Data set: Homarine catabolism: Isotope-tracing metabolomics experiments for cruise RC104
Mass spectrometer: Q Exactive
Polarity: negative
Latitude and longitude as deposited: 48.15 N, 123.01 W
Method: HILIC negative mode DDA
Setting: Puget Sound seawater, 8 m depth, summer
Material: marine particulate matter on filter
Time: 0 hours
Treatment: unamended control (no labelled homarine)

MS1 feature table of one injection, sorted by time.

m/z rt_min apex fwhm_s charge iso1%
141.000 8.00 6.4e4 9 - -
61.017 8.02 6.3e4 9 - -
132.867 8.02 4.1e4 53 - -
114.900 8.02 2.7e4 41 - -
235.953 8.02 2.4e4 29 - -
116.898 8.02 1.3e4 17 - -
131.035 8.04 3.1e4 8 - -
90.008 8.06 1.7e4 23 - -
154.946 8.08 2.1e4 55 - -
212.124 8.08 1.8e4 8 - -
117.091 8.08 1.2e4 27 - -
98.932 8.08 1.1e4 29 - -
76.990 8.10 4.8e4 44 - -
212.018 8.10 3.6e4 26 - -
136.862 8.10 1.4e4 15 - -
188.092 8.13 2.2e4 97 - -
267.073 8.13 1.6e4 23 - -
206.936 8.13 1.4e4 17 - -
162.041 8.13 1.2e4 18 - -
216.077 8.13 1.1e4 11 - -
131.035 8.15 4.0e4 8 - -
222.911 8.15 1.2e4 24 - -
246.929 8.17 4.2e4 30 - -
139.015 8.20 2.0e4 7 - -
90.932 8.20 1.7e4 59 - -
61.115 8.22 8.1e4 7 - -
172.957 8.22 6.3e4 120 - -
211.278 8.22 4.3e4 8 - -
211.911 8.22 4.3e4 5 - -
105.935 8.22 3.2e4 19 - -
134.864 8.22 2.5e4 48 - -
146.045 8.22 1.2e4 34 - -
94.963 8.22 1.1e4 26 - -
172.976 8.24 3.5e4 30 - -
148.050 8.26 8.3e4 12 - -
136.050 8.26 8.1e4 16 - -
123.055 8.26 7.2e4 18 - -
65.013 8.26 7.0e4 12 - -
105.044 8.26 6.9e4 20 - -
134.035 8.26 6.5e4 30 - -
